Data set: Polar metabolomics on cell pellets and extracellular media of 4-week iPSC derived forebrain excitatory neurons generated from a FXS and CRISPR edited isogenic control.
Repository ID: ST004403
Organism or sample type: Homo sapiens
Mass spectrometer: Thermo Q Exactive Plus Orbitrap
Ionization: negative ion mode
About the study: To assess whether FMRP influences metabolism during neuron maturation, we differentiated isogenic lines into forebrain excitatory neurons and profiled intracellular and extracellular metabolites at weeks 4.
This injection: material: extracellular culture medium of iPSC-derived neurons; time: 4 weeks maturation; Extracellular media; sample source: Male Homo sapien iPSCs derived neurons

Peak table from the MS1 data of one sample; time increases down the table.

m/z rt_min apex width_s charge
242.105 14.42 1.7e5 6 -
167.057 14.42 1.4e5 6 -
224.094 14.42 1.4e5 3 -
267.100 14.42 1.3e5 6 -
227.106 14.42 1.3e5 3 -
155.045 14.42 1.3e5 4 -
126.019 14.42 1.2e5 4 -
141.066 14.42 1.2e5 6 -
95.060 14.42 1.1e5 7 -
93.045 14.42 1.1e5 6 -
251.105 14.42 1.1e5 5 -
125.071 14.42 9.8e4 4 -
229.073 14.42 9.4e4 6 -
258.100 14.42 9.0e4 4 -
141.019 14.42 8.7e4 4 -
128.034 14.44 3.9e5 20 -
195.905 14.49 9.5e4 13 -
166.053 14.57 5.1e5 116 -
75.007 14.57 3.7e5 29 -
117.019 14.59 3.1e5 7 -
114.018 14.59 2.8e5 12 -
228.089 14.59 2.5e5 6 -
76.987 14.59 1.0e5 9 -
76.969 14.61 5.2e5 94 -
96.968 14.61 3.6e5 122 -
90.970 14.64 2.7e5 125 -
158.943 14.64 1.1e5 52 -
74.992 14.66 2.1e5 71 -
178.933 14.74 9.3e4 71 -
213.186 14.76 1.6e5 52 -
146.024 14.76 1.1e5 94 -
96.959 14.76 8.8e4 71 -
215.009 14.78 1.0e5 54 -
146.035 14.81 7.6e5 26 -
164.046 14.81 6.8e5 14 -
152.046 14.81 6.3e5 14 -
173.082 14.81 6.3e5 14 -
123.019 14.81 6.3e5 14 -
150.030 14.81 6.1e5 13 -
139.050 14.81 5.6e5 14 -
178.061 14.81 5.4e5 14 -
191.057 14.81 5.1e5 26 -
228.089 14.81 4.9e5 12 -
117.020 14.81 4.8e5 13 -
188.057 14.81 4.8e5 14 -
210.078 14.81 4.2e5 13 -
135.030 14.81 4.1e5 14 -
213.089 14.81 4.1e5 13 -
161.082 14.81 3.8e5 13 -
115.039 14.81 3.7e5 118 -
89.013 14.81 3.7e5 25 -
225.089 14.81 3.5e5 9 1
165.077 14.81 3.5e5 13 -
196.062 14.81 3.4e5 25 -
190.061 14.81 3.1e5 13 -
226.073 14.81 3.0e5 12 -
162.030 14.81 3.0e5 13 -
170.046 14.81 3.0e5 9 -
241.084 14.81 3.0e5 7 -
158.071 14.81 3.0e5 14 -
211.073 14.81 2.9e5 14 -
137.046 14.81 2.9e5 14 -
176.057 14.81 2.8e5 13 -
155.035 14.81 2.8e5 12 -
243.100 14.81 2.7e5 7 1
229.084 14.81 2.7e5 9 1
199.073 14.81 2.7e5 12 -
218.068 14.81 2.5e5 14 -
76.003 14.81 2.5e5 14 -
118.004 14.81 2.4e5 25 -
189.041 14.81 2.4e5 14 -
165.041 14.81 2.3e5 14 -
153.030 14.81 2.3e5 13 -
242.105 14.81 2.3e5 7 -
115.014 14.81 2.2e5 12 -
230.068 14.81 2.2e5 12 -
239.105 14.81 2.2e5 7 -
126.030 14.81 2.0e5 14 -
97.003 14.81 2.0e5 14 -
174.041 14.81 2.0e5 26 -
227.068 14.81 1.9e5 6 -
182.046 14.81 1.9e5 14 -
84.019 14.81 1.9e5 14 -
215.068 14.81 1.8e5 7 -
246.100 14.81 1.8e5 12 -
269.116 14.81 1.7e5 7 -
182.056 14.81 1.7e5 14 -
76.987 14.81 1.7e5 13 -
251.105 14.81 1.7e5 7 -
206.068 14.81 1.7e5 14 -
231.089 14.81 1.7e5 7 -
215.093 14.81 1.6e5 16 -
215.057 14.81 1.6e5 13 -
164.057 14.81 1.5e5 14 -
95.060 14.81 1.5e5 26 -
180.041 14.81 1.5e5 16 -
186.041 14.81 1.5e5 13 -
406.903 14.81 1.4e5 128 -
187.073 14.81 1.4e5 14 -
194.056 14.81 1.4e5 20 -
231.100 14.81 1.4e5 6 -
168.077 14.81 1.3e5 14 -
125.071 14.81 1.3e5 14 -
72.992 14.81 1.3e5 29 -
129.029 14.81 1.3e5 12 -
115.058 14.81 1.3e5 70 -
234.100 14.81 1.3e5 9 -
256.084 14.81 1.3e5 12 -
266.116 14.81 1.2e5 6 -
252.100 14.81 1.2e5 9 -
282.111 14.81 1.2e5 12 1
239.069 14.81 1.2e5 8 -
197.058 14.81 1.2e5 28 -
207.052 14.81 1.2e5 13 -
112.003 14.81 1.2e5 13 -
273.111 14.81 1.1e5 7 -
248.079 14.81 1.1e5 7 -
214.109 14.81 1.1e5 13 -
285.111 14.81 1.1e5 13 -
264.101 14.81 1.0e5 7 -
195.052 14.81 1.0e5 13 -
294.111 14.81 1.0e5 10 -
254.105 14.81 9.9e4 9 -
140.034 14.81 9.9e4 29 -
73.016 14.81 9.8e4 14 -
154.025 14.81 9.8e4 6 -
270.111 14.81 9.7e4 7 -
280.095 14.81 9.7e4 7 -
269.080 14.81 9.5e4 7 -
169.061 14.81 9.0e4 10 -
249.089 14.81 9.0e4 7 -
238.073 14.81 8.6e4 7 -
235.074 14.81 8.5e4 7 -
260.116 14.81 8.4e4 6 -
245.079 14.81 8.4e4 12 -
160.051 14.83 8.4e5 14 -
161.046 14.83 8.0e5 14 -
133.040 14.83 7.6e5 14 -
177.077 14.83 7.4e5 14 -
144.056 14.83 7.4e5 14 -
198.078 14.83 7.3e5 13 -
111.019 14.83 6.9e5 14 -
116.024 14.83 6.7e5 14 -
146.071 14.83 6.4e5 14 -
190.073 14.83 6.4e5 14 -
216.089 14.83 6.0e5 14 -
214.073 14.83 5.9e5 14 -
201.078 14.83 5.7e5 14 -
166.061 14.83 5.7e5 14 -
138.066 14.83 5.6e5 14 -
120.019 14.83 5.5e5 14 -
184.062 14.83 5.3e5 14 -
135.055 14.83 5.0e5 14 -
158.046 14.83 4.9e5 13 -
140.045 14.83 4.5e5 13 -
108.055 14.83 4.5e5 14 -
147.030 14.83 4.4e5 13 -
134.071 14.83 4.4e5 13 -
138.030 14.83 4.3e5 14 -
205.073 14.83 4.3e5 14 -
151.050 14.83 4.2e5 14 -
176.046 14.83 4.2e5 13 -
174.066 14.83 4.0e5 14 -
183.067 14.83 4.0e5 14 -
160.062 14.83 4.0e5 12 -
200.057 14.83 3.8e5 14 -
185.083 14.83 3.7e5 13 -
135.019 14.83 3.7e5 26 -
193.072 14.83 3.6e5 16 -
174.078 14.83 3.5e5 12 -
200.094 14.83 3.5e5 13 -
156.056 14.83 3.4e5 14 -
158.035 14.83 3.4e5 28 -
96.055 14.83 3.3e5 16 -
149.035 14.83 3.2e5 26 -
119.060 14.83 3.2e5 16 -
159.030 14.83 3.2e5 26 -
199.062 14.83 3.2e5 14 -
164.082 14.83 3.1e5 14 -
232.084 14.83 3.1e5 12 1
98.035 14.83 3.1e5 14 -
169.051 14.83 3.1e5 13 -
255.100 14.83 3.0e5 7 1
162.078 14.83 3.0e5 14 -
212.094 14.83 3.0e5 14 -
142.040 14.83 2.9e5 14 -
203.093 14.83 2.9e5 14 -
191.093 14.83 2.9e5 14 -
172.051 14.83 2.8e5 25 -
177.041 14.83 2.8e5 26 -
135.067 14.83 2.7e5 14 -
180.077 14.83 2.5e5 12 -
217.073 14.83 2.5e5 13 -
151.061 14.83 2.5e5 16 -
185.046 14.83 2.5e5 14 -
176.082 14.83 2.4e5 14 -
104.024 14.83 2.4e5 12 -
213.078 14.83 2.3e5 14 -
123.030 14.83 2.3e5 13 -
207.088 14.83 2.3e5 14 -
212.057 14.83 2.2e5 13 -
143.036 14.83 2.2e5 13 -
240.089 14.83 2.2e5 8 -
115.029 14.83 2.2e5 25 -
78.958 14.83 2.0e5 112 -
237.089 14.83 2.0e5 11 -
117.045 14.83 2.0e5 42 -
155.045 14.83 2.0e5 13 -
141.030 14.83 1.9e5 13 -
115.050 14.83 1.9e5 20 -
267.100 14.83 1.8e5 7 -
168.041 14.83 1.8e5 14 -
224.094 14.83 1.8e5 8 -
94.040 14.83 1.8e5 14 -
153.066 14.83 1.7e5 14 -
192.077 14.83 1.7e5 14 -
227.105 14.83 1.7e5 7 -
220.084 14.83 1.7e5 8 -
253.084 14.83 1.7e5 12 -
79.029 14.83 1.7e5 14 -
119.035 14.83 1.6e5 12 -
271.095 14.83 1.6e5 7 -
178.073 14.83 1.6e5 28 -
218.104 14.83 1.5e5 13 -
126.019 14.83 1.4e5 14 -
223.074 14.83 1.4e5 9 -
197.083 14.83 1.4e5 13 -
257.116 14.83 1.4e5 7 -
258.100 14.83 1.3e5 12 -
127.014 14.83 1.3e5 13 -
152.082 14.83 1.3e5 6 -
188.046 14.83 1.3e5 14 -
188.082 14.83 1.3e5 14 -
96.044 14.83 1.3e5 25 -
137.071 14.83 1.3e5 26 -
201.089 14.83 1.3e5 26 -
192.041 14.83 1.2e5 10 -
204.052 14.83 1.1e5 12 -
229.073 14.83 1.1e5 12 -
281.116 14.83 1.1e5 9 -
139.014 14.83 1.1e5 13 -
242.068 14.83 1.1e5 7 -
179.093 14.83 1.0e5 10 -
268.096 14.83 1.0e5 12 -
283.095 14.83 1.0e5 9 -
260.079 14.83 9.6e4 9 -
199.098 14.83 9.5e4 14 -
96.019 14.83 9.5e4 6 -
235.084 14.83 9.3e4 12 -
143.045 14.83 9.1e4 13 -
228.053 14.83 8.6e4 6 -
201.041 14.83 8.4e4 13 -
87.044 14.86 4.0e5 126 -
328.925 14.86 2.0e5 73 -
84.027 14.86 1.6e5 14 -
188.093 14.86 1.6e5 33 -
221.068 14.86 1.2e5 13 -
158.126 14.86 1.1e5 94 -
125.023 14.90 9.5e4 36 -
158.943 14.90 8.6e4 12 -
145.040 14.93 8.7e4 6 -
94.003 15.05 5.7e5 12 -
117.020 15.05 5.1e5 6 -
203.057 15.05 4.0e5 9 -
219.088 15.05 2.7e5 10 -
226.073 15.05 2.5e5 4 -
230.068 15.05 2.1e5 4 -
146.046 15.05 1.7e5 28 -
271.095 15.05 1.5e5 4 -
121.003 15.05 1.4e5 10 -
231.100 15.05 1.4e5 4 -
107.060 15.05 1.3e5 9 -
165.066 15.05 1.3e5 29 -
201.041 15.05 1.2e5 10 -
152.082 15.05 1.2e5 10 -
143.045 15.05 1.1e5 12 -
239.069 15.05 1.1e5 9 -
233.068 15.05 1.0e5 4 -
285.111 15.05 1.0e5 9 -
245.079 15.05 1.0e5 4 -
106.036 15.05 9.7e4 10 -
215.009 15.05 9.2e4 23 -
147.019 15.05 9.0e4 16 -
192.088 15.05 8.8e4 19 -
195.067 15.05 8.7e4 6 -
262.095 15.05 8.4e4 9 -
117.020 15.12 5.2e5 4 -
230.105 15.12 2.4e5 4 -
243.100 15.12 2.2e5 4 -
144.019 15.12 1.9e5 12 -
244.084 15.12 1.9e5 4 -
253.085 15.12 1.7e5 4 1
220.084 15.12 1.5e5 4 -
174.030 15.12 1.4e5 10 -
259.095 15.12 1.4e5 4 -
129.029 15.12 1.3e5 13 -
224.094 15.12 1.2e5 4 1
207.052 15.12 1.1e5 9 -
221.068 15.12 1.1e5 4 -
108.032 15.12 1.0e5 6 -
257.079 15.12 9.6e4 4 -
181.051 15.12 9.5e4 17 -
228.052 15.12 9.0e4 4 -
266.116 15.12 8.9e4 9 -
133.013 15.15 1.0e5 22 -
115.058 15.15 9.3e4 22 -
174.954 15.19 1.0e5 39 -
117.020 15.27 4.2e5 4 -
187.073 15.27 1.1e5 6 -
127.014 15.27 1.1e5 9 -
156.041 15.27 1.0e5 9 -
186.041 15.27 1.0e5 6 -
131.043 15.27 1.0e5 7 -
207.052 15.27 1.0e5 7 -
160.070 15.27 1.0e5 6 -
121.003 15.27 9.7e4 7 -
109.003 15.27 9.7e4 7 -
108.032 15.27 8.9e4 6 -
192.041 15.27 8.6e4 7 -
181.051 15.29 8.9e4 7 -
228.089 15.32 3.9e5 7 -
117.019 15.32 3.4e5 4 -
255.100 15.32 2.2e5 3 -
244.084 15.32 2.0e5 6 -
240.089 15.32 1.9e5 7 -
246.100 15.32 1.9e5 3 -
253.085 15.32 1.8e5 3 1
220.084 15.32 1.7e5 3 -
258.100 15.32 1.3e5 3 -
273.111 15.32 1.2e5 4 -
251.105 15.32 1.2e5 3 -
229.073 15.32 1.1e5 7 -
242.068 15.32 1.1e5 3 -
233.068 15.32 1.1e5 3 -
234.099 15.32 9.9e4 7 -
145.040 15.32 9.7e4 12 -
216.052 15.32 9.2e4 10 -
227.105 15.32 9.0e4 8 -
231.100 15.32 8.9e4 6 -
222.078 15.32 8.8e4 3 -
227.094 15.32 8.7e4 6 -
226.109 15.32 8.4e4 3 -
232.084 15.51 4.0e5 6 -
253.084 15.51 2.6e5 6 -
227.068 15.51 2.1e5 6 -
285.111 15.51 1.8e5 7 -
229.073 15.51 1.7e5 6 -
270.111 15.51 1.5e5 6 -
248.079 15.51 1.5e5 6 -
201.041 15.51 1.5e5 13 -
222.078 15.51 1.4e5 6 -
245.079 15.51 1.4e5 6 -
233.104 15.51 1.3e5 7 -
297.111 15.51 1.2e5 6 -
312.122 15.51 1.1e5 6 -
260.115 15.51 1.1e5 7 -
245.116 15.51 1.0e5 6 -
308.127 15.51 9.4e4 5 -
249.099 15.51 8.6e4 3 -
230.068 15.51 2.9e5 6 -
257.116 15.51 2.0e5 6 -
224.094 15.51 2.0e5 6 -
227.105 15.51 1.8e5 6 -
256.084 15.51 1.6e5 6 -
228.052 15.51 1.2e5 6 -
226.085 15.51 9.2e4 6 -
243.089 15.51 9.2e4 7 -
164.046 15.53 8.3e5 12 -
111.019 15.53 8.3e5 12 -
86.023 15.53 8.2e5 17 -
144.056 15.53 8.2e5 12 -
190.073 15.53 8.0e5 7 -
116.024 15.53 7.7e5 7 -
97.039 15.53 7.7e5 16 -
152.046 15.53 7.7e5 10 -
201.078 15.53 7.7e5 7 -
198.078 15.53 7.6e5 7 -
150.030 15.53 7.6e5 10 -
216.089 15.53 7.5e5 9 -
139.050 15.53 7.1e5 10 -
117.020 15.53 7.0e5 7 -
166.061 15.53 6.9e5 10 -
123.019 15.53 6.9e5 12 -
146.071 15.53 6.8e5 10 -
178.061 15.53 6.8e5 10 -
120.019 15.53 6.6e5 10 -
214.073 15.53 6.6e5 10 -
135.055 15.53 6.5e5 7 -
191.057 15.53 6.4e5 12 -
158.046 15.53 6.4e5 7 -
173.082 15.53 6.4e5 12 -
138.030 15.53 6.2e5 10 -
135.030 15.53 6.1e5 7 -
94.003 15.53 6.0e5 7 -
138.066 15.53 6.0e5 16 -
94.029 15.53 5.8e5 13 -
179.057 15.53 5.6e5 12 -
147.030 15.53 5.6e5 7 -
188.057 15.53 5.6e5 7 -
96.008 15.53 5.6e5 10 -
